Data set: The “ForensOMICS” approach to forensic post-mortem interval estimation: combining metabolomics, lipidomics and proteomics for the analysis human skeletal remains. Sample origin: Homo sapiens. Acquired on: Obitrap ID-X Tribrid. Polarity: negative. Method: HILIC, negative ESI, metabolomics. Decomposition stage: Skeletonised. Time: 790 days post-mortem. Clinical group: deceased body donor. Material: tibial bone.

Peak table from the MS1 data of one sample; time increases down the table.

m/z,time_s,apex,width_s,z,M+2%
387.187,94,4.9e4,4,-,-
941.449,94,4.5e4,5,-,-
404.147,94,4.4e4,4,-,-
944.517,94,3.6e4,4,-,-
413.202,94,3.4e4,5,-,-
370.196,94,3.3e4,4,-,-
437.911,94,2.8e4,4,-,-
358.161,94,2.5e4,5,-,-
364.966,95,1.2e5,5,-,-
414.164,95,6.8e4,6,-,-
1084.496,95,4.3e4,4,-,-
648.368,95,4.1e4,33,-,-
831.562,95,3.2e4,6,-,-
364.150,95,3.1e4,4,-,-
388.084,96,9.4e4,5,-,-
370.074,96,8.9e4,8,-,-
375.087,96,6.5e4,4,-,-
771.365,96,6.4e4,4,-,-
1152.534,96,6.1e4,2,-,-
414.118,96,5.2e4,6,-,-
1154.546,96,5.0e4,4,-,-
1166.546,96,4.5e4,5,-,-
401.152,96,4.0e4,4,-,-
440.959,96,3.6e4,2,-,-
976.461,96,3.3e4,5,-,-
1116.513,96,3.2e4,6,-,-
1110.515,96,3.2e4,4,-,-
470.173,96,2.4e4,4,-,-
442.178,96,9.0e4,4,-,-
909.447,96,8.6e4,6,1,-
614.292,96,8.2e4,8,-,-
476.960,96,4.9e4,4,-,-
1032.481,96,4.7e4,4,-,-
393.017,96,4.4e4,5,-,-
709.360,96,3.3e4,5,-,-
426.964,96,3.0e4,3,-,-
424.168,97,1.1e5,3,-,-
454.215,97,1.1e5,3,-,-
415.110,97,9.8e4,3,-,-
487.305,97,8.3e4,8,-,-
786.378,97,8.2e4,8,-,-
420.990,97,8.1e4,5,-,-
710.312,97,7.9e4,5,-,-
926.442,97,6.9e4,5,-,-
472.168,97,6.7e4,3,-,-
579.161,97,6.4e4,8,-,-
995.469,97,6.3e4,4,-,-
403.111,97,6.3e4,4,-,-
593.239,97,6.1e4,3,-,-
377.084,97,5.7e4,3,-,-
384.138,97,5.0e4,4,-,-
527.208,98,1.0e5,4,-,-
358.175,98,9.3e4,5,-,-
604.222,98,9.2e4,4,-,-
815.237,98,8.8e4,6,-,-
528.203,98,7.2e4,3,-,-
849.407,98,6.7e4,4,-,-
566.255,98,6.5e4,4,-,-
1042.503,98,4.9e4,5,-,-
467.285,98,4.1e4,5,-,-
553.222,98,1.2e5,3,-,-
611.225,98,1.1e5,4,-,-
526.174,98,1.1e5,2,-,-
569.255,98,1.1e5,5,-,-
528.282,98,1.1e5,10,-,-
484.164,98,1.0e5,3,-,-
437.275,98,1.0e5,5,-,-
677.324,98,1.0e5,8,-,-
555.238,98,9.8e4,4,-,-
609.249,98,9.3e4,2,1,-
597.249,98,9.3e4,4,-,-
503.201,98,9.1e4,5,-,-
498.180,98,8.7e4,3,-,-
665.290,98,8.5e4,4,-,-
807.402,98,8.5e4,4,-,-
570.288,98,8.4e4,9,-,-
448.158,98,8.3e4,5,-,-
606.323,98,8.1e4,11,-,-
606.286,98,7.8e4,6,-,-
722.347,98,7.8e4,6,-,-
482.149,98,7.7e4,4,-,-
734.347,98,7.6e4,7,-,-
539.206,98,7.6e4,3,-,-
694.350,98,7.4e4,4,-,-
542.206,98,7.4e4,4,-,-
662.105,98,7.4e4,2,-,-
666.268,98,7.3e4,2,-,-
525.230,98,7.0e4,6,-,-
462.174,98,6.6e4,4,-,-
469.206,98,6.5e4,5,-,-
583.344,98,6.5e4,4,-,-
491.201,98,6.0e4,4,-,-
574.237,98,6.0e4,4,-,-
681.320,98,5.8e4,6,-,-
627.309,98,5.7e4,6,-,-
720.368,98,5.6e4,8,-,-
692.339,98,5.5e4,5,-,-
899.424,98,4.6e4,8,-,-
489.186,98,4.2e4,3,-,-
556.274,99,1.2e5,8,-,-
509.235,99,1.1e5,9,-,-
512.196,99,1.1e5,5,-,-
410.166,99,1.1e5,6,-,-
456.170,99,1.0e5,2,-,-
639.309,99,1.0e5,6,-,-
667.307,99,1.0e5,6,-,-
411.111,99,1.0e5,2,-,-
568.272,99,1.0e5,8,-,-
432.164,99,9.8e4,4,-,-
439.193,99,9.8e4,5,-,-
533.211,99,9.7e4,2,-,-
465.209,99,9.7e4,8,-,-
470.185,99,9.5e4,4,-,-
540.190,99,9.5e4,2,-,-
406.148,99,9.3e4,3,-,-
475.206,99,9.3e4,4,-,-
669.320,99,9.2e4,7,-,-
640.291,99,9.1e4,4,-,-
598.282,99,8.9e4,5,-,-
486.218,99,8.6e4,5,-,-
471.220,99,8.5e4,7,-,-
626.314,99,8.2e4,8,-,-
532.228,99,8.0e4,5,-,-
457.153,99,8.0e4,2,-,-
454.192,99,7.9e4,7,-,-
551.236,99,7.8e4,6,-,-
439.143,99,7.7e4,2,-,-
638.274,99,7.5e4,4,-,-
636.258,99,7.4e4,4,-,-
649.329,99,7.3e4,6,-,-
658.397,99,6.7e4,5,-,-
592.308,99,6.6e4,8,-,-
543.111,99,6.5e4,5,-,-
391.137,99,6.5e4,5,-,-
428.176,99,5.6e4,5,-,-
816.388,99,5.6e4,7,-,-
707.334,99,5.3e4,5,-,-
545.252,99,4.7e4,4,-,-
622.281,99,3.7e4,5,-,-
399.148,100,1.2e5,3,-,-
712.102,100,1.2e5,4,-,-
427.143,100,1.1e5,4,-,-
382.171,100,1.1e5,7,-,-
564.276,100,1.0e5,6,-,-
623.038,100,1.0e5,2,-,-
624.297,100,9.8e4,8,-,-
368.156,100,9.7e4,5,-,-
736.361,100,9.2e4,7,-,-
695.334,100,8.9e4,6,-,-
513.230,100,8.7e4,6,-,-
453.158,100,8.5e4,3,-,-
479.225,100,8.1e4,6,-,-
766.372,100,8.0e4,9,-,-
651.311,100,7.7e4,4,-,-
547.250,100,7.7e4,9,-,-
400.182,100,7.5e4,7,-,-
762.378,100,7.2e4,5,-,-
524.248,100,7.1e4,5,-,-
378.153,100,7.0e4,4,-,-
353.232,100,6.9e4,3,-,-
563.243,100,6.7e4,7,-,-
608.256,100,6.4e4,6,-,-
464.212,100,6.3e4,5,-,-
392.168,100,5.7e4,4,-,-
578.256,100,5.5e4,4,-,-
401.166,100,1.2e5,5,-,-
499.250,100,1.2e5,7,-,-
527.282,100,1.2e5,8,-,-
623.314,100,1.1e5,5,-,-
679.340,100,1.1e5,6,-,-
445.157,100,1.1e5,3,-,-
483.219,100,1.1e5,6,-,-
406.184,100,1.1e5,4,-,-
498.218,100,1.1e5,4,-,-
711.366,100,1.1e5,4,-,-
523.250,100,1.1e5,6,-,-
667.340,100,1.1e5,5,-,-
539.244,100,1.1e5,7,-,-
724.362,100,1.0e5,3,-,-
379.247,100,1.0e5,6,-,-
697.350,100,1.0e5,7,-,-
566.291,100,1.0e5,9,-,-
476.190,100,1.0e5,3,-,-
625.448,100,9.9e4,4,-,-
495.219,100,9.6e4,8,-,-
637.325,100,9.3e4,13,-,-
438.197,100,9.3e4,8,-,-
741.140,100,8.9e4,3,-,-
510.217,100,7.6e4,2,-,-
571.272,100,7.4e4,6,-,-
501.230,100,7.4e4,6,-,-
425.164,100,7.4e4,4,-,-
354.176,100,7.2e4,4,-,-
451.230,100,7.0e4,5,-,-
764.357,100,7.0e4,6,-,-
526.265,100,6.9e4,6,-,-
608.303,100,6.9e4,9,-,-
383.156,100,6.8e4,6,-,-
517.239,100,6.6e4,6,-,-
531.277,100,6.0e4,2,-,-
